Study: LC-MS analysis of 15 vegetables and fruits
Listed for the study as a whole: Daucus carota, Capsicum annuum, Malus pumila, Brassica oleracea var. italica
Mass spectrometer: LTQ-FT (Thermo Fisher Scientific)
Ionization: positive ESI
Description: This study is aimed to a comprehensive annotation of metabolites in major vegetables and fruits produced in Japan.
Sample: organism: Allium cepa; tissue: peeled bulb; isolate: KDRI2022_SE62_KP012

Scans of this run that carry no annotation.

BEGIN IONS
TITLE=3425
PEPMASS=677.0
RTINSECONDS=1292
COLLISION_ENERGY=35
334.9 18
403.2 37
434.3 96
486.7 47
515.7 100
531.5 35
546.3 52
548.0 80
612.7 17
613.4 43
639.1 42
656.9 23
659.1 20
END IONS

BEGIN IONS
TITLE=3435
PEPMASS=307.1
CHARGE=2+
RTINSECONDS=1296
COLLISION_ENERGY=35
129.9 28
178.0 9
217.0 100
242.7 8
269.5 10
275.6 13
298.5 24
299.2 2
355.1 25
356.1 2
409.1 4
484.1 17
538.1 4
END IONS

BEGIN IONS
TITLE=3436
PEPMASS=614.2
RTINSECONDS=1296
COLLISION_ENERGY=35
355.1 45
356.2 53
410.1 3
467.2 4
484.1 29
485.1 100
596.2 30
END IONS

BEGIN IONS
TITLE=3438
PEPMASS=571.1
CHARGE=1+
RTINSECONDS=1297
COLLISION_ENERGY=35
313.1 15
314.0 4
396.9 6
398.0 7
441.3 34
442.1 100
472.8 2
END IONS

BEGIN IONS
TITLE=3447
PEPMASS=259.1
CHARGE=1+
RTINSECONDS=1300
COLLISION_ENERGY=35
129.9 100
END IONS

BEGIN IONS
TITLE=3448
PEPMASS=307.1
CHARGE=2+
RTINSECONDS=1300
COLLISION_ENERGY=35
129.9 27
177.9 8
217.0 100
242.6 8
269.6 7
275.6 12
298.5 24
299.2 2
355.1 28
409.2 4
484.1 19
538.2 5
END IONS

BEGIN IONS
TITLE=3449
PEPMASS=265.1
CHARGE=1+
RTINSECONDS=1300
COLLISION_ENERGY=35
118.9 86
135.9 100
229.9 9
247.1 12
248.0 35
END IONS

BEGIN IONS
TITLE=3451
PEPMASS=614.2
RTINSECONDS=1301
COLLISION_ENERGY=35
355.1 39
356.1 50
410.1 3
466.3 2
467.2 3
484.1 30
485.2 100
539.2 2
596.2 24
END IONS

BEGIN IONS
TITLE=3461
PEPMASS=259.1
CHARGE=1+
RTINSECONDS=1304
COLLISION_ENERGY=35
129.9 100
END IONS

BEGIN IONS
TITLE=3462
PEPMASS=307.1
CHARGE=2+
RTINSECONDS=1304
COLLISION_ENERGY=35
129.9 23
178.0 7
217.0 100
242.5 6
269.5 10
275.6 11
298.6 21
355.2 23
409.1 3
484.1 14
538.1 4
END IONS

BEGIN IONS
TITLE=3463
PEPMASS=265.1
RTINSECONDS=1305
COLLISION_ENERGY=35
118.9 90
135.9 100
229.9 13
247.2 21
248.0 46
END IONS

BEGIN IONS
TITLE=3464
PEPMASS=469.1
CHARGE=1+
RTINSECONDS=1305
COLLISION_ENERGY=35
177.9 4
238.0 5
256.1 4
274.1 43
325.1 7
343.1 6
361.2 62
379.1 89
385.1 2
415.0 7
433.0 4
451.1 100
END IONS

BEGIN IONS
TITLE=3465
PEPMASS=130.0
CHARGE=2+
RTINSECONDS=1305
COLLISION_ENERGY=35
83.8 100
101.8 2
END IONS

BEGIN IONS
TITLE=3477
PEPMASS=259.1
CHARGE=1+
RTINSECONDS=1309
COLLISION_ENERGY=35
129.8 100
END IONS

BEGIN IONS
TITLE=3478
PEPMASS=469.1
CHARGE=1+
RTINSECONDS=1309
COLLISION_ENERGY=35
177.9 4
238.1 5
256.0 5
274.0 39
325.2 7
343.1 4
361.1 57
379.2 92
385.1 3
415.0 7
433.0 3
451.1 100
END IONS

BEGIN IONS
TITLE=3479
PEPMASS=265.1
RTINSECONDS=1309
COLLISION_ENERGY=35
118.9 89
135.9 100
171.9 2
229.4 4
230.0 18
247.2 29
247.9 73
END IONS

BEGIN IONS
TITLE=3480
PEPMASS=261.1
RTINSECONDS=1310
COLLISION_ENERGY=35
85.9 7
129.9 83
130.9 35
131.9 100
148.0 8
177.2 2
202.0 2
215.0 2
219.3 3
220.0 8
233.2 3
238.4 3
243.1 11
END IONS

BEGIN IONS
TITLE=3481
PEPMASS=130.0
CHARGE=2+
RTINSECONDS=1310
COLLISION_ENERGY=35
83.8 100
END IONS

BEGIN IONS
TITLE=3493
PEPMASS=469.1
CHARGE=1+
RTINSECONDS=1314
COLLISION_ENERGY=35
177.9 4
238.1 6
256.1 5
274.1 36
325.1 8
343.1 5
361.1 57
379.1 95
385.1 3
415.0 7
433.0 5
451.0 100
END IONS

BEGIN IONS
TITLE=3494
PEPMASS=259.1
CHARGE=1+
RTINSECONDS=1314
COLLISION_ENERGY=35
129.9 100
131.0 84
214.1 5
232.0 8
242.1 14
END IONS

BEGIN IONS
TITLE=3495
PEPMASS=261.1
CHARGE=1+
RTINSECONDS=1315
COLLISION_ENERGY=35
86.0 6
129.4 5
130.0 69
130.8 36
131.9 100
148.0 20
162.9 5
191.1 2
200.7 2
215.0 4
217.0 2
219.9 26
225.1 3
232.9 7
243.0 21
244.1 3
END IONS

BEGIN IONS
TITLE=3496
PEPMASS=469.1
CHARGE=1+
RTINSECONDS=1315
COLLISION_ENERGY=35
178.0 3
239.1 4
257.0 5
273.9 14
275.0 24
326.2 5
344.2 3
361.1 11
362.2 38
379.1 15
380.2 70
416.1 4
433.9 3
452.0 100
END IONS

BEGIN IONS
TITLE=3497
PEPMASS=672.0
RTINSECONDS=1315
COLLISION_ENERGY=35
340.1 7
403.0 5
414.3 3
494.0 8
509.4 5
540.7 9
542.9 100
582.0 10
607.0 3
653.7 20
END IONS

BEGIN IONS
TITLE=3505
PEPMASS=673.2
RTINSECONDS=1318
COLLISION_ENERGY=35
407.6 25
420.3 26
423.3 38
490.9 32
492.5 37
527.4 100
558.2 23
586.1 20
597.9 69
641.7 25
653.0 47
655.2 52
END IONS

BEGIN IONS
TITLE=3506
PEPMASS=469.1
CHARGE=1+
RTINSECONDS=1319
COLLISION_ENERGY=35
178.1 2
238.2 2
239.2 3
274.0 13
275.0 20
325.1 2
326.0 6
344.2 3
361.0 10
362.1 44
379.2 25
380.1 59
416.0 6
434.0 6
452.1 100
END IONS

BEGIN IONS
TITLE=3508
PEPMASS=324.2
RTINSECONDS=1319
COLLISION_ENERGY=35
212.0 3
268.1 100
END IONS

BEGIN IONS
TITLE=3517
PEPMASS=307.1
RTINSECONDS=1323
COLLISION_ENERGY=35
130.0 9
178.0 7
217.0 100
242.6 3
269.7 3
275.6 4
298.5 7
END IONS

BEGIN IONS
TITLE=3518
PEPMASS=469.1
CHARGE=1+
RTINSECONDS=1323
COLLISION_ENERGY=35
178.0 3
238.0 2
239.1 4
274.0 16
275.1 20
326.1 7
344.0 4
361.0 14
362.2 39
379.0 20
380.2 71
416.1 6
434.1 3
452.0 100
END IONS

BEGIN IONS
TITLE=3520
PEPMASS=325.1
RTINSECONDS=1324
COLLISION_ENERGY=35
212.1 3
238.0 2
268.1 100
269.1 18
271.0 3
288.9 10
306.9 3
END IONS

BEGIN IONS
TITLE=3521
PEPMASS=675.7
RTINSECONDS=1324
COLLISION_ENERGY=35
545.1 100
577.9 57
586.1 77
658.1 96
END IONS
